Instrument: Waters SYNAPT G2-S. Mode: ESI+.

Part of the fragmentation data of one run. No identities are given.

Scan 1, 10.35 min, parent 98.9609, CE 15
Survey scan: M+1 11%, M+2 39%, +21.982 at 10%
90.246, 100
53.289, 69
95.151, 58

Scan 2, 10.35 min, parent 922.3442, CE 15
162.917, 100
820.032, 43
868.660, 32
869.650, 25
896.362, 22
908.603, 19
660.062, 19
786.377, 19
765.171, 18
729.025, 17
871.044, 16
875.256, 15
900.295, 14
538.252, 14

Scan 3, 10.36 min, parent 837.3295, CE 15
796.083, 100
776.853, 44
81.084, 39
827.289, 39
816.238, 38
824.788, 37
785.680, 35
819.844, 34
322.207, 33
822.570, 33
426.400, 30
779.806, 25
820.719, 23
273.275, 23

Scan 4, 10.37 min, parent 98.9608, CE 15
97.197, 100
69.585, 82
58.804, 12

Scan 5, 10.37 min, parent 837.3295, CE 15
344.852, 100
727.397, 89
599.492, 59
716.359, 58
764.389, 52
782.578, 49
647.369, 43
72.082, 42
361.706, 41
803.290, 41
820.375, 41
254.159, 38
558.107, 37
820.750, 37

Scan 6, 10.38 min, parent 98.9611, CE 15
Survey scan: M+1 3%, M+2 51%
94.107, 100
91.062, 100
77.104, 48
80.014, 47
71.942, 44
73.064, 35
58.965, 35
90.985, 32
56.898, 27
90.943, 17
63.021, 15
91.035, 15

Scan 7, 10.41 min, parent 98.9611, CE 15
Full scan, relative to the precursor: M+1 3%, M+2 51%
75.378, 100

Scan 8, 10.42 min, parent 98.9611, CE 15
93.934, 100
73.023, 98
76.975, 94
85.994, 91
72.894, 86
54.041, 60
55.985, 51
88.005, 51
52.972, 42
97.089, 23
56.080, 22
55.050, 22
82.910, 17

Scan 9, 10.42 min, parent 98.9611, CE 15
57.259, 100

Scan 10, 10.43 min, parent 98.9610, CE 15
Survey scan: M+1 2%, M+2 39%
72.027, 100
75.104, 47
74.027, 23
64.963, 18
80.042, 11
67.880, 9
76.979, 8
52.061, 6
57.016, 5
58.946, 5
57.963, 4
72.062, 3
71.909, 3

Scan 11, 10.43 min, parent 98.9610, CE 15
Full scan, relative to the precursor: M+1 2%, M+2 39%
73.664, 100

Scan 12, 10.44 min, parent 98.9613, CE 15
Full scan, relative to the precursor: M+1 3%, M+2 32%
84.067, 100
52.018, 64
90.037, 35
88.005, 31
65.893, 28
79.953, 28
66.031, 24
71.954, 19
81.056, 15
64.944, 12

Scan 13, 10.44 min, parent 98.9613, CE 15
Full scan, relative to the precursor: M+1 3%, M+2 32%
94.817, 100

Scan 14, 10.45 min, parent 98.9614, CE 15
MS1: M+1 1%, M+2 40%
67.612, 100
95.989, 71
63.905, 60
88.489, 56
86.543, 52

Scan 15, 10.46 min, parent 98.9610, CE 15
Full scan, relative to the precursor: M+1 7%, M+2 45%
83.011, 100
70.055, 45
69.078, 32
81.002, 28
54.948, 22
90.931, 21
76.884, 21
70.956, 20
57.068, 15
59.023, 11
88.111, 9
89.001, 6
51.941, 5
86.947, 5

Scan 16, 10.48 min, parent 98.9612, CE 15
76.061, 100
71.103, 24
72.013, 18
84.882, 16
85.108, 11
86.010, 10
60.064, 5
63.047, 5
95.113, 5
75.985, 4
84.116, 4

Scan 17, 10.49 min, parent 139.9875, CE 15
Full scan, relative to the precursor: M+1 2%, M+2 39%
67.971, 100
100.957, 8
132.982, 5
112.857, 4
98.962, 4
68.005, 3

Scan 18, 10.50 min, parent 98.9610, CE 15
64.039, 100
86.081, 20
61.089, 12
58.008, 11
52.960, 9
76.965, 9
92.880, 7
92.983, 5
65.920, 5
69.902, 4
64.073, 3
79.091, 3
86.102, 3
84.885, 3

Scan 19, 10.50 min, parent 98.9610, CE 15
78.765, 100
52.917, 86
86.216, 64

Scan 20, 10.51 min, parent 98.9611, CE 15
67.997, 100
84.959, 44
73.091, 14
52.038, 10
80.068, 8
86.961, 7
73.989, 5
96.053, 4
61.055, 4

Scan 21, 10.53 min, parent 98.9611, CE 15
86.796, 100

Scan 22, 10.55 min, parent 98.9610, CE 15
75.771, 100
92.912, 49
77.075, 41
71.488, 38

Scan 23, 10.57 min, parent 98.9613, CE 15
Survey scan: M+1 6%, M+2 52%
69.522, 100

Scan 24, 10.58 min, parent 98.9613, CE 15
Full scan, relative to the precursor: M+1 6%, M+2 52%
84.991, 100
55.826, 75
79.747, 34
74.947, 28

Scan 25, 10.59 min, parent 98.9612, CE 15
63.970, 100
80.974, 91
84.557, 55

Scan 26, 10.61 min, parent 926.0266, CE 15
823.837, 100
921.429, 80
837.538, 65
819.122, 60
909.608, 55
900.032, 46
794.637, 45
590.530, 43
880.904, 41
918.903, 40
812.488, 39
886.608, 39
910.092, 37
905.209, 36

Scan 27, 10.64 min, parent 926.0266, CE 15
822.430, 100
450.235, 95
813.428, 64
653.661, 61
233.164, 60
544.852, 59
921.126, 47
226.113, 45
877.802, 44
915.416, 44
807.345, 42
365.223, 39
709.925, 38
153.072, 36

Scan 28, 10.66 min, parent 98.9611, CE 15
95.131, 100

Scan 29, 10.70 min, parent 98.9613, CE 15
68.813, 100
61.548, 62
93.008, 38
93.740, 31

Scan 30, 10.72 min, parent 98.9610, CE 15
76.923, 100
93.542, 56

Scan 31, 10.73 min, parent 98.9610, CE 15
92.144, 100

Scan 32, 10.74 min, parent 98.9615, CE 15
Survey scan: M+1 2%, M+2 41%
51.172, 100

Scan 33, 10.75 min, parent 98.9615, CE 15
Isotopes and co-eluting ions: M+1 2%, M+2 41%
90.247, 100

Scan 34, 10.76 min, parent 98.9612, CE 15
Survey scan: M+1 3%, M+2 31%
61.826, 100

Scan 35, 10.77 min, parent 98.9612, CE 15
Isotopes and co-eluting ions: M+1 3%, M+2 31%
66.431, 100
75.043, 92

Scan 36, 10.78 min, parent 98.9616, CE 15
71.667, 100

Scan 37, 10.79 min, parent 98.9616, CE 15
67.832, 100

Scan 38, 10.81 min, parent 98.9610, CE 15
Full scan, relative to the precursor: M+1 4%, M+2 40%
74.393, 100

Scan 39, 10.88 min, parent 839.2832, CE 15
839.285, 100
543.771, 5
235.864, 4
225.205, 4
223.779, 3
560.830, 3
569.417, 3
726.384, 3
730.431, 3
652.310, 3
98.984, 3
171.135, 3
798.253, 3
682.054, 3

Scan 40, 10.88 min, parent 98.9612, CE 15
69.651, 100

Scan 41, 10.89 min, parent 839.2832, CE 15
839.284, 100
803.721, 18
286.302, 13
809.388, 9
812.457, 8
797.411, 5
751.294, 5
665.343, 4
755.508, 4
835.945, 4
786.352, 3
758.099, 3
620.461, 3
343.148, 3

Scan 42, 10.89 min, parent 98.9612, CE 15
53.135, 100
53.165, 4

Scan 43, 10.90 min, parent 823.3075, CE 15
823.309, 100
751.290, 23
752.292, 13
679.267, 12
717.400, 10
723.635, 9
785.938, 8
731.230, 7
128.839, 6
450.903, 5
781.203, 5
631.332, 5
799.421, 4
128.042, 4

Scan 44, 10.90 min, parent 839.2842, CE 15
839.284, 100
757.619, 8
819.405, 5
799.736, 5
364.966, 5
533.290, 4
811.834, 4
755.622, 4
280.112, 4
767.263, 4
769.142, 4
178.143, 3
728.335, 3
227.199, 3

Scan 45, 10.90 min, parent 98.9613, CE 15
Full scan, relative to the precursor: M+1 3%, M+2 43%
71.934, 100

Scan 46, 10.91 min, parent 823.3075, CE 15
823.310, 100
365.710, 25
751.293, 18
360.991, 6
803.522, 6
753.302, 6
797.084, 6
559.852, 5
789.183, 5
804.502, 4
363.822, 4
757.564, 4
679.264, 4
234.119, 3

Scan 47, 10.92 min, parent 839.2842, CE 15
839.287, 100
782.069, 11
720.429, 7
683.027, 5
813.728, 5
820.621, 5
673.859, 4
834.432, 4
138.055, 4
752.427, 4
418.190, 4
210.160, 3
587.543, 3
827.333, 3

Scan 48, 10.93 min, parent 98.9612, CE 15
74.118, 100

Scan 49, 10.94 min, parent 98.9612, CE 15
77.598, 100
65.192, 59
80.958, 56

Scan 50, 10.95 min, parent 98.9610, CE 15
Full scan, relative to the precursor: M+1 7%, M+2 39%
65.424, 100
56.076, 61

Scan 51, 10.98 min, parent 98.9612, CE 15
97.220, 100
63.824, 82
80.787, 65
50.505, 51
89.879, 45
54.110, 24
82.565, 24
93.508, 21

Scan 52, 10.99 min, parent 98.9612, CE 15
63.898, 100

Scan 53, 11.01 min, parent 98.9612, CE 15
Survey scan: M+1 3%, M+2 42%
79.313, 100
67.499, 84

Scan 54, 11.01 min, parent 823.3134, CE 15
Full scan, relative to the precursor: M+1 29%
823.308, 100
823.321, 33
751.289, 26
752.290, 14
387.882, 13
803.153, 9
806.822, 7
802.749, 6
444.482, 6
639.243, 6
765.376, 6
734.587, 6
728.195, 6
674.346, 6

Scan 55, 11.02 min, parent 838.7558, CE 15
293.962, 100
773.015, 25
783.922, 25
654.074, 23
764.216, 21
821.390, 18
723.606, 16
772.358, 16
345.205, 16
808.329, 15
247.141, 15
750.971, 13
744.068, 13
692.241, 13

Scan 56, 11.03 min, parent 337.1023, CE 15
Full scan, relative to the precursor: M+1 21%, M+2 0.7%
227.181, 100
124.076, 70
295.090, 60
164.097, 60
136.930, 55
156.890, 55
255.878, 51
83.955, 41
337.099, 36
120.871, 32
148.077, 29
210.052, 27
236.161, 26
280.831, 21

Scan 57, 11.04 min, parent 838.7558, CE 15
588.725, 100
517.597, 86
514.318, 61
733.422, 55
652.530, 54
444.197, 53
468.816, 51
288.799, 46
490.263, 41
714.873, 39
341.301, 38
119.047, 37
186.122, 37
588.365, 37

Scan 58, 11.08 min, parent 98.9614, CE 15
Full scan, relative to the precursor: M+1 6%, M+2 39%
96.475, 100
71.166, 75

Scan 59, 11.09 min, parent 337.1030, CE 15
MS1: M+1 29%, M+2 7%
106.033, 100
324.899, 34
122.867, 33
306.281, 30
337.100, 25
156.102, 23
223.113, 18
221.081, 16
112.987, 15
169.810, 11
238.889, 11
111.044, 11
320.264, 11
170.994, 10

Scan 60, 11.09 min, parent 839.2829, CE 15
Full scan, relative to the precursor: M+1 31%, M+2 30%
839.281, 100
375.997, 10
589.306, 9
366.424, 6
570.542, 5
303.202, 4
607.671, 4
365.028, 4
469.925, 4
691.475, 4
797.619, 4
589.135, 3
738.439, 3
801.312, 3
